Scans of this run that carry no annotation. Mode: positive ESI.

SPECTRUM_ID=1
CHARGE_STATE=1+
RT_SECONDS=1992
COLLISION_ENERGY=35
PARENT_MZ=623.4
# peak_mz	I(rel)
237.1	0.049
238.1	0.286
254.3	0.060
287.1	0.095
290.2	0.050
291.4	0.083
310.2	0.338
326.0	0.186
330.2	0.099
331.1	0.203
332.1	1.000
333.2	0.051
344.1	0.190
349.4	0.053
362.2	0.150
375.2	0.126
426.4	0.072
438.4	0.047
457.4	0.064
486.8	0.049
497.7	0.067
519.1	0.279
524.8	0.049
535.2	0.117
538.0	0.070
559.9	0.062
564.8	0.090
576.7	0.067
577.4	0.095
578.6	0.218
579.4	0.073
587.2	0.101
590.7	0.099
592.1	0.099
604.9	0.239
606.0	0.168

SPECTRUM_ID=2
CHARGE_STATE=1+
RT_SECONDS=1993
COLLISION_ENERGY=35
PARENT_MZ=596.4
# peak_mz	I(rel)
196.2	0.071
221.2	0.077
238.0	0.100
239.1	0.415
252.3	0.076
257.0	0.219
285.1	0.088
305.1	0.147
310.9	0.708
320.0	0.100
326.4	0.225
327.3	0.194
328.3	0.106
345.1	0.221
361.7	0.198
363.0	0.401
369.3	0.075
382.5	0.073
399.1	0.078
419.0	0.090
425.5	0.089
436.7	0.113
460.0	0.095
486.4	0.086
487.3	0.160
512.0	0.099
513.2	0.104
522.3	0.078
528.5	0.381
533.8	0.080
534.5	0.083
550.0	0.227
551.0	0.261
577.3	0.218
578.6	1.000
579.2	0.173

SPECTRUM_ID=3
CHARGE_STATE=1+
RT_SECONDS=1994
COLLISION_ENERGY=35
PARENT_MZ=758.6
# peak_mz	I(rel)
430.5	0.021
448.4	0.027
450.5	0.027
453.4	0.024
464.3	0.022
478.4	0.028
483.5	0.024
496.8	0.031
501.3	0.024
502.1	0.022
535.5	0.033
578.1	0.022
599.6	1.000
600.6	0.382
601.7	0.065
605.2	0.024
614.6	0.024
617.0	0.021
674.3	0.031
677.2	0.032
695.0	0.030
697.2	0.022
705.3	0.030
710.5	0.027
711.4	0.145
712.3	0.098
713.3	0.167
714.6	0.057
721.0	0.034
721.8	0.074
722.9	0.029
723.9	0.030
738.5	0.080
739.3	0.090
740.3	0.102
741.6	0.086

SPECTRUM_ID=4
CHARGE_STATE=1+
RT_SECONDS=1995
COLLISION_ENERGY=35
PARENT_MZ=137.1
# peak_mz	I(rel)
81.1	0.030
89.9	1.000
91.1	0.043
95.1	0.053
109.0	0.024
118.9	0.043
120.0	0.067

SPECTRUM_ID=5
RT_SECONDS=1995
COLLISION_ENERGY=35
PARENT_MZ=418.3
# peak_mz	I(rel)
337.3	0.481
354.6	0.062
355.3	1.000
372.4	0.033
373.1	0.066
400.2	0.035

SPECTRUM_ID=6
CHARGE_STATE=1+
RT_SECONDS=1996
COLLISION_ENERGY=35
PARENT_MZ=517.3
# peak_mz	I(rel)
184.2	0.036
237.1	0.069
238.1	0.062
254.1	0.181
255.0	0.305
256.0	0.291
257.2	0.090
271.1	0.044
272.2	0.033
307.2	0.027
314.9	0.317
316.1	1.000
317.0	0.767
318.1	0.234
331.2	0.026
332.4	0.069
387.2	0.044
397.1	0.031
398.8	0.032
399.9	0.037
415.2	0.039
429.1	0.038
430.2	0.239
431.1	0.198
432.3	0.060
454.7	0.055
455.4	0.038
456.3	0.041
472.7	0.055
473.4	0.128
474.2	0.161
475.3	0.100
482.8	0.045
499.9	0.077
501.2	0.076
502.3	0.083

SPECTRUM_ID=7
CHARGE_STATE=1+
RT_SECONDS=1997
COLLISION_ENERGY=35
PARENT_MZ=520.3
# peak_mz	I(rel)
148.9	0.036
150.0	0.034
184.0	0.032
237.2	0.021
238.3	0.098
239.1	0.104
254.9	0.116
256.0	0.519
257.2	0.235
273.1	0.023
312.1	0.022
315.6	0.039
316.4	0.207
317.1	0.805
318.0	1.000
323.3	0.021
324.2	0.032
333.3	0.038
342.9	0.050
371.1	0.020
387.2	0.040
388.2	0.020
430.3	0.028
431.3	0.192
432.2	0.259
433.3	0.032
439.0	0.039
456.2	0.039
457.2	0.077
474.3	0.053
475.3	0.131
501.3	0.055
502.4	0.165

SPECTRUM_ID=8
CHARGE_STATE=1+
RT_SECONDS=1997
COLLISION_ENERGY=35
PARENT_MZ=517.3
# peak_mz	I(rel)
149.1	0.026
236.2	0.044
237.3	0.116
254.0	0.280
255.0	0.377
271.1	0.030
314.0	0.045
315.2	0.553
316.0	1.000
318.1	0.027
322.8	0.037
333.4	0.020
372.5	0.025
381.7	0.022
386.0	0.032
429.2	0.111
430.1	0.276
437.0	0.058
453.5	0.023
454.7	0.071
455.4	0.045
459.5	0.035
472.4	0.055
473.1	0.119
474.2	0.022
499.4	0.042
500.3	0.032

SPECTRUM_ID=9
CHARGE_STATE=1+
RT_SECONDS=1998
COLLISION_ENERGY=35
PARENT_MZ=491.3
# peak_mz	I(rel)
149.1	0.033
150.1	0.021
237.2	0.040
238.1	0.161
255.2	0.311
256.1	1.000
289.1	0.145
291.2	0.033
311.6	0.145
329.2	0.038
330.0	0.035
348.3	0.031
359.2	0.042
366.0	0.035
399.7	0.178
433.2	0.141
444.6	0.024
445.7	0.033
473.3	0.041

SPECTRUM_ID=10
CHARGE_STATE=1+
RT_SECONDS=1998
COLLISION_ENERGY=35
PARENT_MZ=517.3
# peak_mz	I(rel)
149.1	0.025
236.1	0.034
237.1	0.076
238.2	0.104
239.3	0.026
252.9	0.047
254.1	0.237
255.1	0.354
256.1	0.314
257.0	0.039
271.1	0.032
272.1	0.080
314.3	0.055
315.0	0.457
316.1	1.000
317.1	0.850
318.1	0.065
323.6	0.029
331.3	0.031
332.3	0.074
333.3	0.050
341.0	0.024
386.1	0.032
387.1	0.042
429.2	0.063
430.2	0.261
431.3	0.149
436.9	0.040
455.3	0.062
456.2	0.024
473.0	0.188
474.2	0.145
475.3	0.053
498.3	0.040
500.3	0.040
501.5	0.052

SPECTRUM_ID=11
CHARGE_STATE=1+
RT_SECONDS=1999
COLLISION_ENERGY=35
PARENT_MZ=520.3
# peak_mz	I(rel)
149.3	0.027
184.2	0.035
237.2	0.022
238.1	0.080
239.2	0.039
254.3	0.040
255.1	0.082
256.1	0.367
257.1	0.206
316.2	0.198
317.0	1.000
318.0	0.546
324.5	0.042
388.1	0.029
399.5	0.029
431.2	0.246
432.3	0.133
474.3	0.046
475.3	0.073
501.5	0.044
502.5	0.082

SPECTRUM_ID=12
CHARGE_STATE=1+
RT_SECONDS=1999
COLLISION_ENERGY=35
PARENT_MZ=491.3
# peak_mz	I(rel)
237.3	0.070
238.2	0.213
254.4	0.125
255.3	0.503
256.1	1.000
289.3	0.115
311.2	0.151
312.0	0.054
328.9	0.048
329.9	0.040
348.1	0.021
358.5	0.029
359.3	0.047
365.8	0.033
399.2	0.139
400.0	0.088
409.4	0.033
427.0	0.022
433.3	0.209
445.0	0.047
472.5	0.042
473.2	0.049

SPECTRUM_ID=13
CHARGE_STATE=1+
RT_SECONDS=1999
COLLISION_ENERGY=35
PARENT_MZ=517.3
# peak_mz	I(rel)
236.2	0.089
237.0	0.108
252.1	0.033
253.0	0.064
254.0	0.241
255.1	0.287
271.1	0.039
314.1	0.075
315.1	0.601
316.2	1.000
322.2	0.023
323.2	0.023
331.4	0.021
341.2	0.022
386.0	0.028
429.0	0.096
430.2	0.240
437.4	0.036
454.5	0.050
455.3	0.050
471.9	0.031
473.2	0.078
499.6	0.023
500.6	0.039

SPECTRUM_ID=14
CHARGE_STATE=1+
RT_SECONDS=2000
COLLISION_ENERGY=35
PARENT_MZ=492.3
# peak_mz	I(rel)
149.9	0.051
151.0	0.031
171.2	0.110
238.1	0.058
239.2	0.168
255.3	0.113
256.2	0.374
257.1	1.000
289.6	0.054
290.2	0.343
311.2	0.066
312.5	0.101
313.1	0.034
330.2	0.039
331.0	0.032
360.2	0.128
360.9	0.022
367.0	0.042
390.2	0.022
399.9	0.045
400.8	0.125
404.5	0.050
411.2	0.021
428.5	0.026
429.2	0.035
434.4	0.421
446.4	0.042
447.4	0.072
474.5	0.082

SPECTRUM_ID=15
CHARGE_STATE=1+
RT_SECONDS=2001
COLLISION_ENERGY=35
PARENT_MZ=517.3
# peak_mz	I(rel)
149.2	0.042
236.1	0.051
237.1	0.078
238.2	0.090
252.7	0.047
254.1	0.199
255.0	0.320
256.0	0.277
257.0	0.049
271.1	0.031
272.1	0.038
314.2	0.076
315.2	0.526
316.1	1.000
317.1	0.882
318.1	0.091
323.0	0.029
324.7	0.023
332.3	0.075
333.3	0.025
341.1	0.039
342.2	0.044
372.5	0.029
399.0	0.031
399.9	0.024
429.3	0.049
430.2	0.142
431.1	0.186
432.2	0.038
454.9	0.041
473.1	0.133
474.1	0.102
498.7	0.030
499.4	0.035
500.0	0.040
501.3	0.049

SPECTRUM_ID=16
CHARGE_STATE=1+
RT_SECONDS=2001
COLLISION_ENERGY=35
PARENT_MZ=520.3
# peak_mz	I(rel)
149.2	0.045
150.2	0.023
184.2	0.021
237.2	0.025
238.2	0.091
239.2	0.115
254.2	0.050
255.3	0.091
256.1	0.384
257.1	0.253
273.0	0.021
316.4	0.306
317.1	1.000
318.0	0.787
320.0	0.023
324.3	0.020
333.4	0.020
387.1	0.030
388.1	0.029
431.1	0.255
432.1	0.238
456.6	0.022
457.3	0.028
473.3	0.020
474.3	0.036
475.3	0.050
501.6	0.049
502.5	0.079

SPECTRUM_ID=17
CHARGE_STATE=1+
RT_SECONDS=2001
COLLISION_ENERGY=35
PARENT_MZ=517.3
# peak_mz	I(rel)
149.2	0.024
236.2	0.031
237.3	0.138
252.4	0.027
253.3	0.095
254.0	0.228
255.1	0.268
271.2	0.028
300.0	0.020
314.3	0.067
315.1	0.481
316.1	1.000
331.2	0.021
385.3	0.026
429.0	0.095
430.2	0.256
455.2	0.067
472.7	0.075
473.4	0.045
499.6	0.052
500.4	0.030

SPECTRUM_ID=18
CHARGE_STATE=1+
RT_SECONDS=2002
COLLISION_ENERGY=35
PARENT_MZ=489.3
# peak_mz	I(rel)
149.3	0.033
237.2	0.070
238.2	0.188
255.1	0.312
256.0	1.000
289.2	0.125
310.6	0.062
311.8	0.127
324.1	0.028
329.5	0.055
330.4	0.040
348.2	0.038
365.2	0.029
366.2	0.029
398.6	0.033
399.3	0.042
399.9	0.133
403.4	0.047
433.2	0.151
445.2	0.025
472.4	0.038
473.5	0.045

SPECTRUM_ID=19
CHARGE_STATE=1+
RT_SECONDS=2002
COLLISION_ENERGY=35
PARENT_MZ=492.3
# peak_mz	I(rel)
150.0	0.042
151.0	0.023
171.2	0.128
237.9	0.043
239.1	0.172
255.9	0.445
257.1	1.000
289.1	0.028
290.2	0.245
292.2	0.024
310.9	0.055
312.1	0.072
312.9	0.084
329.4	0.024
330.7	0.049
349.2	0.032
360.3	0.100
366.3	0.027
367.2	0.053
383.1	0.029
399.7	0.081
400.9	0.155
404.5	0.056
411.3	0.024
428.9	0.065
433.4	0.053
434.4	0.337
446.3	0.059
447.3	0.051
473.3	0.022
474.3	0.054

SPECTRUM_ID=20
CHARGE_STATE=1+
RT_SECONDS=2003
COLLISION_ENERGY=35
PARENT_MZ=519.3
# peak_mz	I(rel)
148.8	0.041
150.1	0.038
236.0	0.039
237.2	0.098
238.2	0.124
239.1	0.041
253.0	0.066
253.9	0.123
254.9	0.299
256.0	0.280
257.1	0.054
271.0	0.046
272.0	0.035
313.9	0.036
315.0	0.327
316.1	1.000
317.1	0.874
318.1	0.187
332.3	0.054
385.2	0.039
386.3	0.044
387.2	0.047
398.9	0.039
415.2	0.055
429.4	0.092
430.4	0.215
431.2	0.131
432.2	0.044
454.8	0.073
472.6	0.042
473.2	0.146
474.2	0.145
475.3	0.031
498.3	0.036
499.9	0.039
500.5	0.087

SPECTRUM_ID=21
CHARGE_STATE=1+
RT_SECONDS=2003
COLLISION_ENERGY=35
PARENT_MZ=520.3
# peak_mz	I(rel)
149.1	0.030
150.2	0.023
184.2	0.048
238.1	0.112
239.1	0.065
244.9	0.021
254.9	0.121
256.0	0.371
257.1	0.249
272.3	0.028
273.3	0.029
283.3	0.031
307.2	0.023
316.3	0.254
317.0	0.974
318.1	1.000
320.2	0.024
324.3	0.025
325.9	0.023
343.0	0.022
388.1	0.027
419.3	0.044
420.6	0.021
431.1	0.245
432.3	0.254
457.2	0.029
460.2	0.031
474.3	0.063
475.2	0.091
484.4	0.020
501.4	0.022
502.2	0.130

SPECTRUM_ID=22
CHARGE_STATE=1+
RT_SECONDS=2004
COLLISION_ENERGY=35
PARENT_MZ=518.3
# peak_mz	I(rel)
148.9	0.023
223.2	0.022
236.2	0.036
237.2	0.081
253.0	0.077
254.0	0.215
255.0	0.220
271.0	0.053
314.2	0.111
315.1	0.463
316.1	1.000
323.2	0.032
327.0	0.021
328.8	0.032
331.4	0.025
332.3	0.046
341.2	0.025
385.5	0.033
386.4	0.038
398.4	0.048
415.3	0.029
429.2	0.096
430.2	0.228
437.2	0.025
454.7	0.058
455.4	0.072
471.8	0.048
473.1	0.161
499.5	0.034
500.2	0.125
510.0	0.022

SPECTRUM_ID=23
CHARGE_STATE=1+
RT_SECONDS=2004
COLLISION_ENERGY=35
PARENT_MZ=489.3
# peak_mz	I(rel)
237.4	0.022
238.2	0.103
254.2	0.033
255.1	0.219
256.1	1.000
289.1	0.050
311.5	0.066
328.4	0.024
329.5	0.043
366.2	0.022
399.4	0.060
400.1	0.083
403.4	0.031
409.4	0.029
427.1	0.029
428.1	0.030
433.3	0.117
445.1	0.044
472.9	0.088

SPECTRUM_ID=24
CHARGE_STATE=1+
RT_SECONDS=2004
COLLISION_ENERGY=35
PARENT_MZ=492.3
# peak_mz	I(rel)
171.2	0.152
201.1	0.043
218.7	0.020
238.1	0.080
239.2	0.142
254.9	0.060
256.1	0.323
257.0	1.000
289.3	0.056
290.2	0.181
312.1	0.034
312.8	0.123
325.2	0.021
329.8	0.034
330.8	0.051
360.2	0.058
366.7	0.023
399.9	0.055
400.7	0.151
404.4	0.073
411.1	0.030
428.2	0.047
429.2	0.092
434.2	0.314
446.1	0.036
447.3	0.096
473.5	0.063
474.5	0.096
475.5	0.020
482.3	0.024

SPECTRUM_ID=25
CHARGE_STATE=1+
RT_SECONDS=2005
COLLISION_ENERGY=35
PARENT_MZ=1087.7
# peak_mz	I(rel)
446.5	0.146
447.5	0.177
448.5	0.255
449.4	0.209
450.4	0.107
537.5	0.079
538.4	0.126
539.4	0.138
540.4	0.073
609.0	0.060
610.3	0.358
611.5	0.398
612.4	0.304
613.4	0.150
614.5	0.067
628.3	0.137
629.4	0.184
630.3	0.098
631.4	0.081
701.4	0.121
702.3	0.132
703.4	0.092
740.2	0.080
750.1	0.120
751.1	0.164
752.0	0.182
753.0	0.149
754.2	0.061
768.8	0.060
798.2	0.062
920.1	0.072
935.1	0.325
936.2	0.876
937.2	1.000
938.2	0.551
939.2	0.124

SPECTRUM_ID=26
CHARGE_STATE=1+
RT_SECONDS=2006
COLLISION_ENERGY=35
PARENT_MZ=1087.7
# peak_mz	I(rel)
448.1	0.093
462.4	0.095
469.7	0.293
505.1	0.686
519.5	0.125
566.3	0.399
624.5	0.863
673.5	0.119
676.3	0.228
688.5	0.461
693.2	0.117
704.6	0.148
743.7	0.094
768.5	0.068
769.7	0.183
778.7	0.086
780.4	0.080
886.7	0.914
920.6	0.165
934.7	0.364
967.1	1.000
987.3	0.370
1012.8	0.352
1013.6	0.451
1042.9	0.726
1058.6	0.095

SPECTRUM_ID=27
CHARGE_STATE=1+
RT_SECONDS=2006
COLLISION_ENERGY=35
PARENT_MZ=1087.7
# peak_mz	I(rel)
425.1	0.047
447.4	0.111
450.3	0.195
509.3	0.154
522.1	0.118
525.0	0.173
531.5	0.117
558.1	0.284
577.6	0.134
598.6	0.210
611.7	0.158
675.1	0.217
682.6	0.261
684.3	0.187
700.4	0.059
726.3	0.140
727.3	0.242
730.8	0.119
735.5	0.248
742.1	0.327
760.7	0.099
767.7	0.109
773.4	0.049
778.5	0.176
805.8	0.100
830.5	0.073
871.4	0.176
934.5	0.108
964.6	1.000
1002.2	0.170
1006.2	0.067
1009.8	0.315
1011.0	0.045
1033.5	0.138
1068.6	0.207
1069.4	0.046

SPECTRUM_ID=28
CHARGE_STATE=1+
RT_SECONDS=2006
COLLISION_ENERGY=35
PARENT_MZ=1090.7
# peak_mz	I(rel)
325.4	0.095
431.8	0.176
443.2	0.103
447.5	0.143
462.4	0.199
539.7	0.181
552.2	0.060
611.0	0.165
612.3	0.289
626.7	0.131
630.2	0.185
659.6	0.108
720.2	0.103
746.1	0.111
781.1	0.084
904.0	0.518
938.3	0.187
951.7	0.154
966.2	0.234
967.5	0.127
981.1	0.213
986.7	0.169
987.7	0.101
988.8	0.454
1006.2	0.068
1010.1	0.151
1013.0	0.480
1013.8	1.000
1014.8	0.789
1027.6	0.171
1028.7	0.605
1044.5	0.291
1045.5	0.372
1046.6	0.078
1072.5	0.239
1073.4	0.097

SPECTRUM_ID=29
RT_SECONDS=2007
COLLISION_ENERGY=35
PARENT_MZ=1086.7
# peak_mz	I(rel)
446.7	0.041
458.5	0.063
496.2	0.268
521.3	0.484
523.9	0.138
592.2	0.213
647.2	0.158
661.6	0.220
674.6	0.296
698.5	0.173
700.4	0.328
725.6	0.279
743.4	0.359
750.7	0.163
777.9	0.203
778.8	0.668
795.1	0.112
796.0	0.181
828.7	0.119
883.8	0.118
893.1	0.552
934.7	0.463
935.7	0.224
940.3	0.107
964.6	0.344
966.9	0.723
985.5	0.853
1010.7	0.176
1015.0	0.589
1023.7	0.443
1040.7	1.000
1048.7	0.583
1067.8	0.265
1068.7	0.213

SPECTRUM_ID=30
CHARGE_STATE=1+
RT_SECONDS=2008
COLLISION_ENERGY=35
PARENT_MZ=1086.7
# peak_mz	I(rel)
445.8	0.101
446.5	0.124
447.5	0.185
448.5	0.262
449.5	0.184
450.5	0.099
537.5	0.092
538.5	0.108
539.5	0.101
608.7	0.126
609.7	0.219
610.5	0.322
611.5	0.317
612.5	0.206
613.6	0.072
627.4	0.125
628.3	0.146
629.3	0.116
630.3	0.072
700.6	0.099
701.5	0.130
702.3	0.097
703.4	0.064
739.2	0.064
748.6	0.064
749.3	0.073
750.0	0.138
751.0	0.203
751.9	0.122
796.1	0.069
797.2	0.069
934.1	0.266
935.2	0.747
936.2	1.000
937.3	0.571
938.3	0.143

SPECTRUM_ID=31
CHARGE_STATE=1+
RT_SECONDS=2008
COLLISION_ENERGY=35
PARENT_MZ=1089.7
# peak_mz	I(rel)
448.3	0.027
525.4	0.074
541.7	0.081
562.7	0.234
588.3	0.030
612.6	0.190
643.8	0.044
702.7	0.036
722.3	0.092
751.8	0.057
763.8	0.310
764.5	0.186
766.6	0.102
813.6	0.042
820.4	0.032
847.9	0.116
901.5	0.200
939.6	0.152
940.8	0.207
987.7	0.570
991.6	0.040
1012.9	0.768
1013.8	1.000
1014.8	0.042
1027.9	0.286
1043.5	0.082

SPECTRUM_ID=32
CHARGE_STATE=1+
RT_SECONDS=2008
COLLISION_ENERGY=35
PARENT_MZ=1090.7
# peak_mz	I(rel)
420.1	0.127
449.6	0.055
453.4	0.089
504.4	0.094
518.3	0.059
601.3	0.068
612.6	0.108
614.2	0.058
630.0	0.059
636.1	0.123
655.7	0.069
672.2	0.100
701.0	0.159
702.4	0.209
705.5	0.087
709.1	0.065
782.6	0.057
892.8	0.137
899.8	0.062
923.0	0.053
936.8	0.114
938.1	0.052
984.7	0.157
987.6	0.246
988.5	0.305
1012.9	0.509
1013.8	0.311
1014.6	1.000
1015.7	0.110
1028.4	0.282
1036.9	0.156
1043.7	0.059
1044.4	0.424
1045.5	0.130
1073.5	0.102
1078.7	0.220

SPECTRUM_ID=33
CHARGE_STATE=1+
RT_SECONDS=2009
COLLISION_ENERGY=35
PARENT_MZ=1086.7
# peak_mz	I(rel)
339.4	0.101
439.6	0.177
451.5	0.415
520.1	0.378
638.6	0.213
682.3	0.153
733.5	0.213
740.7	0.154
742.7	0.623
769.8	0.163
779.6	0.377
835.7	0.233
872.7	0.286
886.5	0.141
901.6	0.324
920.7	0.201
941.2	1.000
967.8	0.060
1010.7	0.805
1011.7	0.198
1024.8	0.302
1042.4	0.193
1069.6	0.257

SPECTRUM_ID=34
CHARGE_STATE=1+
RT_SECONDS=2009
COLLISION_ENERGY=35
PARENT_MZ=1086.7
# peak_mz	I(rel)
453.2	0.133
454.3	0.239
515.4	0.152
516.3	0.045
521.5	0.068
525.2	0.128
534.9	0.317
627.3	0.225
656.8	0.358
673.4	0.311
690.4	0.238
699.5	0.104
724.5	0.379
740.6	0.069
743.5	0.412
751.0	0.178
767.6	0.053
831.7	0.326
870.4	0.346
919.5	0.367
935.2	0.163
937.9	0.214
974.5	0.459
1008.9	0.599
1009.9	0.631
1010.8	0.066
1023.7	1.000
1028.8	0.121
1040.2	1.000
1047.2	0.250
1054.1	0.182

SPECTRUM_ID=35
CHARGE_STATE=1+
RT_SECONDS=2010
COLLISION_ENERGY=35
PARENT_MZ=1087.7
# peak_mz	I(rel)
446.7	0.121
447.5	0.167
448.4	0.233
449.4	0.233
450.5	0.123
537.3	0.065
538.4	0.143
539.4	0.098
540.5	0.070
609.4	0.124
610.5	0.294
611.5	0.352
612.5	0.270
613.5	0.160
614.7	0.066
628.4	0.106
629.3	0.106
630.4	0.150
631.4	0.064
701.4	0.085
702.4	0.133
703.5	0.057
739.2	0.065
740.2	0.055
750.2	0.111
751.1	0.160
752.0	0.182
753.0	0.144
768.9	0.053
797.2	0.059
798.1	0.071
935.5	0.321
936.3	0.760
937.3	1.000
938.3	0.425
939.2	0.142

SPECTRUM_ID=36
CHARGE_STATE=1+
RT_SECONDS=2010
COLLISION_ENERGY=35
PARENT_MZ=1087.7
# peak_mz	I(rel)
336.0	0.101
341.5	0.100
343.2	0.207
361.7	0.072
455.5	0.133
457.0	0.211
514.4	0.094
520.1	0.173
666.0	0.044
768.2	0.188
778.7	0.325
780.3	0.127
921.4	0.162
924.0	0.322
952.6	0.105
967.5	0.104
984.9	0.036
985.8	0.185
1004.0	0.306
1011.7	0.609
1013.5	1.000
1027.5	0.120
1031.1	0.424
1032.4	0.378
1042.7	0.827
1070.4	0.148

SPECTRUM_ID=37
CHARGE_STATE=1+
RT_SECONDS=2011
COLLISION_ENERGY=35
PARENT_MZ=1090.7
# peak_mz	I(rel)
303.5	0.113
334.1	0.040
336.4	0.021
356.4	0.032
408.1	0.060
430.5	0.030
448.8	0.099
451.3	0.055
516.6	0.133
520.4	0.041
533.4	0.096
539.4	0.124
597.3	0.158
599.8	0.094
602.2	0.143
729.4	0.077
752.1	0.121
771.4	0.107
861.8	0.105
893.7	0.060
922.0	0.025
927.6	0.077
987.5	0.120
988.5	0.202
1005.6	0.114
1013.6	0.663
1014.6	0.841
1021.8	0.122
1027.5	0.298
1043.7	0.241
1044.7	1.000
1071.3	0.053
1073.1	0.125
1073.8	0.123

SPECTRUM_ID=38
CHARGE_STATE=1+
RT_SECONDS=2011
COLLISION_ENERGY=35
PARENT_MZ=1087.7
# peak_mz	I(rel)
339.7	0.053
377.0	0.138
377.9	0.047
423.8	0.102
424.6	0.034
504.3	0.050
511.3	0.037
512.3	0.056
524.0	0.157
525.1	0.054
538.5	0.096
609.4	0.022
617.6	0.170
619.6	0.089
689.5	0.076
697.6	0.042
702.2	0.046
741.1	0.122
752.7	0.039
761.7	0.062
918.9	0.023
935.8	0.188
937.6	0.142
965.0	0.062
982.6	0.132
1009.6	0.134
1010.4	0.068
1011.7	0.089
1024.8	0.217
1026.8	0.142
1028.9	0.110
1041.6	1.000
1043.2	0.041
1045.0	0.079
1068.6	0.113

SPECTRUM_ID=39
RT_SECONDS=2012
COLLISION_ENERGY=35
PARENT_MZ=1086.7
# peak_mz	I(rel)
375.3	0.079
447.8	0.094
480.8	0.108
509.6	0.067
512.3	0.147
519.4	0.069
608.4	0.066
610.6	0.073
630.0	0.077
646.4	0.078
684.5	0.079
690.9	0.084
700.7	0.158
742.6	0.254
761.3	0.082
777.4	0.219
778.3	0.100
844.0	0.077
864.4	0.142
887.5	0.188
888.5	0.158
899.6	0.233
902.1	0.073
928.0	0.104
974.2	0.071
981.8	0.240
1000.9	0.090
1009.7	0.125
1022.6	0.254
1023.6	1.000
1025.7	0.085
1026.4	0.102
1038.5	0.122
1039.9	0.178
1040.7	0.398
1062.4	0.087

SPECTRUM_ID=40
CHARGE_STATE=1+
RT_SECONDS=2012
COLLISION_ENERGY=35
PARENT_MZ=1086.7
# peak_mz	I(rel)
445.6	0.082
446.6	0.207
447.5	0.213
448.4	0.239
449.4	0.155
450.6	0.060
537.5	0.112
538.4	0.134
539.4	0.113
608.4	0.093
609.5	0.265
610.5	0.361
611.5	0.323
612.5	0.182
613.5	0.084
627.5	0.093
628.4	0.145
629.3	0.140
630.4	0.073
700.4	0.107
701.5	0.160
702.4	0.084
738.1	0.084
739.1	0.067
749.0	0.140
750.1	0.223
751.0	0.206
752.1	0.133
768.3	0.064
797.2	0.090
919.3	0.058
934.2	0.367
935.2	0.966
936.2	1.000
937.3	0.576
938.3	0.161

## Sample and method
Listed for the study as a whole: Medicago truncatula, blank sample
Instrument: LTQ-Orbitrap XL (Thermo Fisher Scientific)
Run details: organism: Medicago truncatula; tissue: shoot; treatment: 13C-labeled; cultivar: Jemalong A17
Title: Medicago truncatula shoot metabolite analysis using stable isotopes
